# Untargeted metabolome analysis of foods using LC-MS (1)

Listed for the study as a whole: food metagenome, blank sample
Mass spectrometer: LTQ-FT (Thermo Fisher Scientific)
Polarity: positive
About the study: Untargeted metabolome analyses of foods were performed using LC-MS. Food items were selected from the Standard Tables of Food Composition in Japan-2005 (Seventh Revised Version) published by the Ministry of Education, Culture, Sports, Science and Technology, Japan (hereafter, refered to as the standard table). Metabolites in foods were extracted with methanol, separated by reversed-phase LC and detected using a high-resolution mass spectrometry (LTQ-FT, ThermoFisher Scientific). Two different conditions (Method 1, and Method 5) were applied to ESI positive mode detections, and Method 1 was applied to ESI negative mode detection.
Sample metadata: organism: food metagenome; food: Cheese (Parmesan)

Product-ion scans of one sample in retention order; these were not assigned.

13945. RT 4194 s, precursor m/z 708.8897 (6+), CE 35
VERY STRONG [> 50 %]:
795.776 801.844
STRONG [20–50 %]:
781.829 761.769 976.546 692.393 781.134 798.206 1001.318 977.228 951.917 786.553 776.181
MEDIUM [5–20 %]:
1987.920 828.178 686.968 1998.181 697.358 699.423 690.184 799.087 753.430 778.359 794.669 802.556 792.366 790.320 674.620

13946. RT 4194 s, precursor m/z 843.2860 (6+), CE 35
VERY STRONG [> 50 %]:
1982.273 1991.045
STRONG [20–50 %]:
962.507 974.627 942.887 1995.059 1962.579 1968.555 1951.381 1937.026
MEDIUM [5–20 %]:
929.815 1177.887 1916.444 896.799 832.789 1998.224 1989.217 949.437 939.056 826.741 983.575 1974.228 958.841 937.238 813.477 812.592 867.376 941.489

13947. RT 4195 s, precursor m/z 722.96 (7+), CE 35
VERY STRONG [> 50 %]:
1980.578 812.393
STRONG [20–50 %]:
1991.930 1960.044
MEDIUM [5–20 %]:
809.505 798.083 1932.704 689.024 1972.836 781.192 1963.849 813.105 743.124 709.062 784.144 1955.639 1954.829 803.819 962.166 761.661 1979.018 693.508 923.172 842.095 711.213 1996.294 829.885 936.061

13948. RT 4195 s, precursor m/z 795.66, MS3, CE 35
VERY STRONG [> 50 %]:
682.674
STRONG [20–50 %]:
684.242 661.540 699.046

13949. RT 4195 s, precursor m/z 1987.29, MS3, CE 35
VERY STRONG [> 50 %]:
1970.336
STRONG [20–50 %]:
1961.913
MEDIUM [5–20 %]:
1931.595 1941.844 1925.318 1927.886 1903.186 1940.254 1968.426 1969.595 1911.045
WEAK [≤ 5 %]:
1952.163 1819.397

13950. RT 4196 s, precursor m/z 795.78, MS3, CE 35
VERY STRONG [> 50 %]:
761.501 782.063 775.701 764.899
STRONG [20–50 %]:
785.252 756.014 676.954 779.525 771.234 780.819 692.415
MEDIUM [5–20 %]:
681.082 712.613 552.563 557.413 756.889 605.557 783.819 507.726 476.365 232.139 697.026

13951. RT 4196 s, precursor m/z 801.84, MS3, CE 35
VERY STRONG [> 50 %]:
754.513 789.801 748.086 746.881 738.811 740.024
STRONG [20–50 %]:
755.134 743.489 783.560 697.683 790.626
MEDIUM [5–20 %]:
585.089 307.871 544.678 652.618 772.332

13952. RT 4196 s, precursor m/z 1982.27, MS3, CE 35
VERY STRONG [> 50 %]:
1926.177
STRONG [20–50 %]:
1943.980
MEDIUM [5–20 %]:
1946.495 1920.309 1895.817 1978.026 1955.156 1951.135 1974.771 1945.566 1969.361 1975.785 1976.424
WEAK [≤ 5 %]:
1917.985 1903.747

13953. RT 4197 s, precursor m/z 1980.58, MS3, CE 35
VERY STRONG [> 50 %]:
1966.960
STRONG [20–50 %]:
1953.022 1903.100 1897.080 1947.664
MEDIUM [5–20 %]:
1876.951 1845.646 1904.876 1975.681 1942.404 1974.546 1916.810 1970.414 1893.601 1972.725 1879.341 1976.887 1961.406 1955.466 1907.667 1905.767 1954.107 1940.973 1969.576 1895.216 1924.558 1889.072 1936.196

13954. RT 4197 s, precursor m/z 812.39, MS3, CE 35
VERY STRONG [> 50 %]:
796.198 799.888
STRONG [20–50 %]:
776.531 704.666 798.834 518.215
MEDIUM [5–20 %]:
741.593 705.904 800.679 575.402

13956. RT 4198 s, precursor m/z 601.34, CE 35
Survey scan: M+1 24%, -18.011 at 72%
VERY STRONG [> 50 %]:
466.359 395.167
STRONG [20–50 %]:
296.205 453.960 514.272 352.286 491.206 582.486 268.232
MEDIUM [5–20 %]:
583.270 467.185 518.418 278.956 452.960 539.290 555.079 396.173 581.318 316.283 471.566
WEAK [≤ 5 %]:
504.482

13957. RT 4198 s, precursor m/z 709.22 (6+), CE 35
VERY STRONG [> 50 %]:
1895.620 1975.897 1961.106 802.110 1982.560
STRONG [20–50 %]:
976.392 1001.302 1992.933 798.287 1984.072 940.928 781.159 801.205 1883.815 692.510 795.784 686.741 1846.639 1939.983 795.035
MEDIUM [5–20 %]:
1995.392 1991.939 787.443 1958.620 1956.669 1923.142 1967.489 919.156

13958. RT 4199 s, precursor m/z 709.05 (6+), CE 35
VERY STRONG [> 50 %]:
795.659 1986.402 976.502 1994.595
STRONG [20–50 %]:
781.386 801.904 951.968 692.576 1952.992 794.751 1909.864 1001.414 1959.957 1981.211 761.724 1935.052 787.284 786.630 1971.729 682.161
MEDIUM [5–20 %]:
798.567 772.532 973.204 686.528 1889.881 828.062 817.365 765.026

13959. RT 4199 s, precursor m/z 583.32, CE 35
VERY STRONG [> 50 %]:
565.238
MEDIUM [5–20 %]:
565.840 572.154
WEAK [≤ 5 %]:
297.268 509.799 564.492 543.517

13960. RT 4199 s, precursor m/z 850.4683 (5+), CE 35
VERY STRONG [> 50 %]:
1001.426 976.685 1985.119
STRONG [20–50 %]:
951.980 1002.377 1960.847 997.592 1994.457 1972.333 882.691 1896.352 996.513
MEDIUM [5–20 %]:
976.005 1988.958 827.619 947.317 781.454 965.142 1996.574 830.665 1974.998 1945.711 969.622 977.413 941.504 970.245 972.080 801.612

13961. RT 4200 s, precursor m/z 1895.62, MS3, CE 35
VERY STRONG [> 50 %]:
1887.084
STRONG [20–50 %]:
1893.379 1849.923
MEDIUM [5–20 %]:
1667.277 1867.360 1881.222
WEAK [≤ 5 %]:
1796.653

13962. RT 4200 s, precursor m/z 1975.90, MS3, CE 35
VERY STRONG [> 50 %]:
1966.856 1959.408 1883.210 1954.767
STRONG [20–50 %]:
1875.052 1937.251 1962.699 1964.173 1928.547
MEDIUM [5–20 %]:
1900.516 1935.037 1920.901 1972.309 1970.701 1944.238 1880.492 1909.271 1965.079 1918.903 1967.488 1922.595
WEAK [≤ 5 %]:
1947.051 1849.203

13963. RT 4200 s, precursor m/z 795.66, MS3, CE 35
VERY STRONG [> 50 %]:
741.706 779.113 760.730
STRONG [20–50 %]:
702.174 693.589
MEDIUM [5–20 %]:
739.891 761.521 294.975

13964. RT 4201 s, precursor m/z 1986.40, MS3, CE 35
VERY STRONG [> 50 %]:
1980.219
STRONG [20–50 %]:
1957.726 1983.075 1958.854 1901.111 1895.657 1967.927 1961.013 1969.144 1964.191
MEDIUM [5–20 %]:
1890.135 1955.504 1954.652 1906.480 1975.936 1871.911 1974.670 1950.411 1922.581 1911.463 1924.438 1982.152 1959.989 1910.557 1971.821 1908.398 1889.277 1944.760

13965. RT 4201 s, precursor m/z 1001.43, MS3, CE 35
VERY STRONG [> 50 %]:
976.438 981.568
STRONG [20–50 %]:
964.421 988.336 890.411 919.451 983.818 908.725 989.826 902.255 880.796 746.959 914.180
MEDIUM [5–20 %]:
941.134 634.198 940.292 827.511 784.676 783.552 829.876 743.661 918.661 972.582
WEAK [≤ 5 %]:
833.601 904.770

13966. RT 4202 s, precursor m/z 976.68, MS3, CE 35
VERY STRONG [> 50 %]:
899.890
STRONG [20–50 %]:
881.638 595.172 745.305 693.624
MEDIUM [5–20 %]:
915.959 961.072 596.210 496.761

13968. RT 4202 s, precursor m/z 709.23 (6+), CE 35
VERY STRONG [> 50 %]:
795.676 781.306 798.327 1990.591 976.705 761.598
STRONG [20–50 %]:
1924.589 692.304 802.222 1001.194 1997.589 940.388 744.575 969.706 764.120 676.949 764.830 801.131 951.502 915.574 1892.214
MEDIUM [5–20 %]:
826.665 778.595 733.391 1998.333 787.042 952.493 687.353

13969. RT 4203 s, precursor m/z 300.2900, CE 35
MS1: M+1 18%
VERY STRONG [> 50 %]:
282.304

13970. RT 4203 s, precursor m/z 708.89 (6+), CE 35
VERY STRONG [> 50 %]:
1998.701 795.460 1821.812 781.105 976.618 801.555
STRONG [20–50 %]:
1988.990 1994.097 951.574 1995.035 786.804 781.854 940.785 1985.997 1979.701 772.426 1999.360 792.916 1001.332 686.778 761.511 798.555 1960.369 785.079
MEDIUM [5–20 %]:
693.920 756.474 1910.612 783.747

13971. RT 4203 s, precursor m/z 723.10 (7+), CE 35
VERY STRONG [> 50 %]:
1999.544 812.465 1924.838
STRONG [20–50 %]:
1953.930 1994.986 691.444 942.949 1985.476 1971.465 1960.087 1935.898 781.341 1976.214 704.219
MEDIUM [5–20 %]:
778.133 809.670 1979.929 696.594 1981.710 772.584 1998.347 800.901 689.021 1911.449 694.088 1991.557 794.978 806.923

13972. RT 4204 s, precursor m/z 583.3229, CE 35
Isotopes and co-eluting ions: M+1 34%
VERY STRONG [> 50 %]:
565.377
MEDIUM [5–20 %]:
466.496
WEAK [≤ 5 %]:
420.468 569.659 317.367

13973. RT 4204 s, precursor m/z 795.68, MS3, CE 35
VERY STRONG [> 50 %]:
784.488 785.384
STRONG [20–50 %]:
761.059
MEDIUM [5–20 %]:
707.398 627.388 733.344 791.549 656.998 575.433
WEAK [≤ 5 %]:
699.650

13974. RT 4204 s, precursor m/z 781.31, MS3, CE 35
VERY STRONG [> 50 %]:
671.204 770.735
STRONG [20–50 %]:
753.630 731.990 726.744 693.249
MEDIUM [5–20 %]:
374.265 621.415 761.635
WEAK [≤ 5 %]:
750.200

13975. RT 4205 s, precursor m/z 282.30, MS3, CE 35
VERY STRONG [> 50 %]:
264.318 252.318
MEDIUM [5–20 %]:
265.312 211.052 134.949
WEAK [≤ 5 %]:
121.019

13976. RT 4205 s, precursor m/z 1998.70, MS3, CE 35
VERY STRONG [> 50 %]:
1964.925 1989.626 1982.441
STRONG [20–50 %]:
1903.553 1936.456 1969.697 1991.012 1980.196 1950.571 1984.545
MEDIUM [5–20 %]:
1956.896 1973.715 1928.296 1948.402 1880.692 1985.196 1963.254 1928.927 1987.644 1959.494 1962.170 1798.125 1960.565 1821.112 1993.960 1918.770 1983.460 1992.902
